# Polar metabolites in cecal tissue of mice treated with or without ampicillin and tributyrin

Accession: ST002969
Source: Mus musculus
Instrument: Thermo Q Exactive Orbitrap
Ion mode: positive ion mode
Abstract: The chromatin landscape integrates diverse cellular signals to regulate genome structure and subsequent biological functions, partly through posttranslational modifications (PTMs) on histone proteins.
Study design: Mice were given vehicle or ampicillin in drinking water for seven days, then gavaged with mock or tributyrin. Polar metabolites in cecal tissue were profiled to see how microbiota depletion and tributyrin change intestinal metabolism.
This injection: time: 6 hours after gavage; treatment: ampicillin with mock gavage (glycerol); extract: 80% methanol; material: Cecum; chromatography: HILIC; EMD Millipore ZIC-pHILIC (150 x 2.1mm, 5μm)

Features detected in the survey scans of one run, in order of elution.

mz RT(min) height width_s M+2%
379.295 6.79 1.0e5 41 -
503.118 6.80 4.4e5 17 6
761.302 6.83 3.3e5 23 13
605.441 6.83 1.3e5 51 -
100.112 6.86 7.6e5 150 -
142.123 6.86 8.7e4 56 -
103.086 6.86 7.1e4 110 -
188.128 6.89 6.8e5 25 -
240.102 6.89 6.2e5 17 7
248.113 6.89 1.3e5 38 -
270.155 6.89 1.3e5 17 -
253.128 6.89 1.1e5 19 -
428.301 6.89 1.0e5 19 -
326.207 6.89 7.5e4 58 -
557.301 6.89 6.9e5 55 -
70.065 6.92 1.4e5 24 -
367.143 6.92 1.2e5 19 -
433.134 6.92 1.0e5 26 -
455.116 6.92 8.1e4 28 -
199.144 6.95 1.6e5 32 -
210.080 6.95 8.0e4 19 -
659.361 6.96 8.0e4 41 -
213.123 6.98 1.7e5 58 -
152.050 6.98 1.1e5 9 -
244.154 6.98 1.1e5 23 -
158.154 6.98 8.5e4 141 -
578.280 6.99 2.7e5 49 -
679.384 6.99 9.6e4 17 -
692.261 6.99 6.9e4 30 -
130.159 7.01 4.1e5 132 -
180.088 7.01 2.1e5 17 -
237.135 7.01 1.8e5 17 -
309.087 7.01 1.3e5 17 -
739.297 7.02 4.0e5 30 14
595.256 7.02 7.7e4 49 -
553.328 7.02 7.2e4 24 -
86.060 7.04 6.1e5 124 -
172.043 7.04 9.9e4 71 -
236.092 7.04 9.5e4 15 -
541.328 7.05 1.3e5 23 -
